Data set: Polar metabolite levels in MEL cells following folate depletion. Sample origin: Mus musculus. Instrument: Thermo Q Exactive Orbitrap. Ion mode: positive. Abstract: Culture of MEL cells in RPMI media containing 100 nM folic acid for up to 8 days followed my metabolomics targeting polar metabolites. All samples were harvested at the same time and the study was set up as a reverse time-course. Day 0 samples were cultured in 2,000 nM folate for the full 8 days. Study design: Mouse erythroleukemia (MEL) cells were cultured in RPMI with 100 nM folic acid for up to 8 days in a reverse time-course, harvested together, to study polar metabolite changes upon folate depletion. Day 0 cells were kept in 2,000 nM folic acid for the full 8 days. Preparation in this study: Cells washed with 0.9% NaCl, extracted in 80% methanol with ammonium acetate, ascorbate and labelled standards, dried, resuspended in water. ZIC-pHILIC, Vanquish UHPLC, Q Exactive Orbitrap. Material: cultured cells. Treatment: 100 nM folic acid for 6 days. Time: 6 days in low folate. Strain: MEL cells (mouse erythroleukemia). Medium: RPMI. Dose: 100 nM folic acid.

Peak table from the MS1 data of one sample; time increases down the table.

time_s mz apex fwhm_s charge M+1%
729 563.949 3.4e5 14 1 16
729 416.985 2.7e5 16 - -
729 164.067 1.4e5 159 - -
729 97.027 1.2e5 12 - -
729 564.998 1.2e5 14 - -
729 97.029 1.2e5 16 - -
729 253.102 9.0e4 23 - -
729 604.922 8.8e4 16 - -
729 824.970 8.2e4 12 - -
729 990.912 7.6e4 9 - -
729 141.051 7.4e4 145 - -
729 569.954 7.3e4 16 - -
729 266.966 6.0e4 28 - -
729 968.942 5.6e4 12 - -
731 358.029 9.5e4 19 - -
732 422.036 4.0e5 15 1 11
732 339.264 3.0e5 509 - -
732 621.938 1.2e5 12 - -
732 846.940 1.2e5 12 - -
732 434.996 1.0e5 13 - -
732 124.041 6.1e4 40 - -
732 501.963 5.4e4 13 - -
733 456.965 1.1e5 14 1 14
733 480.965 5.1e4 12 - -
734 417.970 4.3e5 13 1 7
734 439.939 2.2e5 14 1 18
734 698.971 2.0e5 12 1 26
734 362.985 1.8e5 19 - -
734 285.199 8.6e4 37 - -
734 340.019 5.5e4 19 - -
735 310.008 5.8e5 14 1 7
735 272.007 1.4e5 13 - -
736 210.061 6.3e5 14 - -
736 239.139 4.4e5 349 - -
736 274.040 3.4e5 13 1 14
736 244.190 2.0e5 352 - -
736 292.982 1.9e5 13 - -
736 372.238 1.2e5 65 - -
736 193.034 9.2e4 14 - -
736 313.034 8.3e4 13 - -
736 364.704 7.6e4 15 2 37
736 360.069 7.6e4 12 - -
736 176.994 6.5e4 12 - -
736 241.059 5.7e4 63 - -
736 139.002 5.4e4 9 - -
736 202.997 5.0e4 9 - -
738 407.030 8.1e4 11 1 14
738 312.971 5.5e4 8 - -
739 278.012 1.3e5 15 1 14
739 230.990 1.1e5 14 - -
739 142.938 5.4e4 9 - -
740 364.203 1.4e5 15 - -
741 200.128 5.5e4 131 - -
743 371.013 1.8e5 14 - -
743 236.998 7.7e4 37 - -
743 384.077 7.4e4 16 - -
743 697.987 5.3e4 9 - -
743 238.180 5.2e4 104 - -
746 276.195 5.0e5 359 - -
746 353.003 1.9e5 13 1 12
746 521.938 1.4e5 13 - -
746 227.175 6.9e4 198 - -
746 286.117 6.4e4 50 - -
747 522.988 3.5e5 14 - -
747 546.987 1.7e5 13 - -
748 606.084 3.7e5 14 1 22
748 214.647 1.1e5 26 2 28
748 126.055 6.1e4 199 - -
749 527.941 2.1e5 15 1 27
750 404.025 2.5e5 18 1 10
750 744.497 7.8e4 16 - -
750 543.919 6.1e4 15 - -
750 523.990 5.7e4 16 - -
757 369.249 5.3e5 23 1 19
760 133.097 5.7e5 14 - -
760 202.647 2.4e5 21 2 20
760 115.087 2.1e5 16 - -
760 185.128 1.5e5 26 - -
760 744.862 8.3e4 19 - -
760 330.073 5.8e4 38 - -
760 70.065 5.1e4 19 - -
761 258.110 3.0e5 7 - -
762 407.985 1.4e5 20 - -
762 744.770 1.1e5 21 - -
762 404.286 9.9e4 21 1 22
762 744.588 6.7e4 31 - -
762 412.928 5.8e4 15 - -
765 424.102 7.0e4 12 1 13
765 142.948 5.6e4 39 - -
766 453.955 1.4e5 22 1 21
767 390.959 3.5e5 26 - -
767 744.679 1.0e5 33 - -
767 163.133 6.8e4 119 - -
769 179.128 2.6e5 26 - -
769 247.166 9.1e4 235 - -
769 412.941 6.9e4 24 - -
772 189.135 1.3e5 19 - -
772 168.138 1.2e5 523 - -
772 988.644 8.3e4 28 - -
772 129.139 6.9e4 25 - -
772 172.097 5.4e4 91 - -
772 213.639 5.1e4 20 - -
772 161.121 5.1e4 16 - -
774 340.063 2.2e5 16 1 13
774 245.233 7.3e4 30 - -
774 234.077 6.9e4 118 - -
774 988.821 5.4e4 13 - -
774 459.617 5.1e4 15 2 45
776 243.157 2.4e5 22 - -
777 328.057 3.2e5 11 1 11
779 988.409 7.5e4 13 - -
779 177.033 5.2e4 14 - -
779 309.080 4.9e4 14 - -
781 988.585 1.1e5 21 - -
781 243.659 6.2e4 22 - -
781 526.997 2.2e5 13 1 13
781 548.967 2.1e5 14 1 29
784 372.035 8.8e4 13 - -
786 422.036 8.3e4 15 1 11
786 603.024 5.8e4 15 - -
786 321.912 7.4e4 68 - -
787 586.993 3.4e5 15 1 28
787 598.068 2.8e5 13 1 19
787 405.009 2.3e5 15 1 11
788 562.993 2.9e5 16 1 11
788 561.944 2.1e5 15 - -
788 567.947 1.7e5 16 - -
788 581.004 7.7e4 15 - -
788 585.959 7.1e4 18 - -
789 547.965 1.9e5 16 - -
790 152.057 1.0e5 19 - -
790 857.168 7.4e4 6 - -
790 583.925 7.4e4 16 - -
790 444.031 2.1e5 16 1 13
791 247.093 1.0e5 37 - -
791 364.065 5.8e4 18 - -
793 154.044 2.9e5 537 - -
793 659.747 1.1e5 33 - -
793 714.307 8.7e4 9 - -
793 988.526 7.7e4 9 - -
793 158.117 6.2e4 148 - -
793 780.064 5.5e4 6 - -
794 659.593 7.3e4 24 - -
794 952.409 5.9e4 21 - -
795 477.063 1.1e5 11 1 12
797 779.973 1.8e5 21 - -
797 127.061 7.7e4 43 - -
799 857.268 1.4e5 29 - -
801 952.633 8.8e4 30 - -
801 709.970 6.3e4 6 - -
802 779.245 1.6e5 20 - -
804 499.986 6.0e4 15 1 9
804 709.888 5.5e4 6 - -
807 714.976 4.6e5 32 - -
807 779.700 4.4e5 46 - -
807 715.060 3.7e5 27 - -
807 255.097 3.6e5 38 - -
807 779.336 2.9e5 36 - -
807 857.569 1.8e5 29 - -
807 857.469 1.6e5 36 - -
807 857.369 1.5e5 43 - -
807 659.901 1.3e5 14 - -
807 780.064 7.6e4 18 - -
808 779.518 5.4e5 36 - -
808 714.475 5.3e5 30 3 176
808 659.825 1.6e5 23 - -
808 952.520 7.2e4 26 - -
808 713.474 6.5e4 6 - -
810 779.791 3.5e5 30 - -
810 857.770 9.5e4 24 - -
810 952.744 8.9e4 6 - -
810 171.186 7.8e4 64 - -
811 779.609 4.6e5 45 - -
811 714.392 2.8e5 24 - -
811 779.882 2.3e5 39 - -
811 857.169 1.1e5 19 - -
811 991.616 1.0e5 25 - -
811 713.223 8.8e4 13 - -
811 124.041 5.5e4 37 - -
813 659.670 1.4e5 10 - -
816 857.669 1.3e5 34 - -
816 793.594 1.1e5 6 - -
816 881.716 7.9e4 10 - -
817 779.427 4.5e5 40 - -
817 933.405 2.3e5 13 - -
817 793.695 1.2e5 15 - -
817 991.805 1.2e5 4 - -
817 793.795 6.3e4 6 - -
819 933.523 1.4e5 16 - -
820 991.554 1.7e5 6 - -
820 933.228 8.3e4 16 - -
823 835.150 1.9e5 7 - -
823 933.464 1.8e5 12 - -
823 793.444 1.2e5 6 - -
823 539.993 7.0e4 16 - -
823 144.138 7.0e4 67 - -
823 103.955 5.6e4 45 - -
824 218.186 3.4e5 62 1 11
824 167.154 2.8e5 219 - -
824 154.124 2.4e5 16 - -
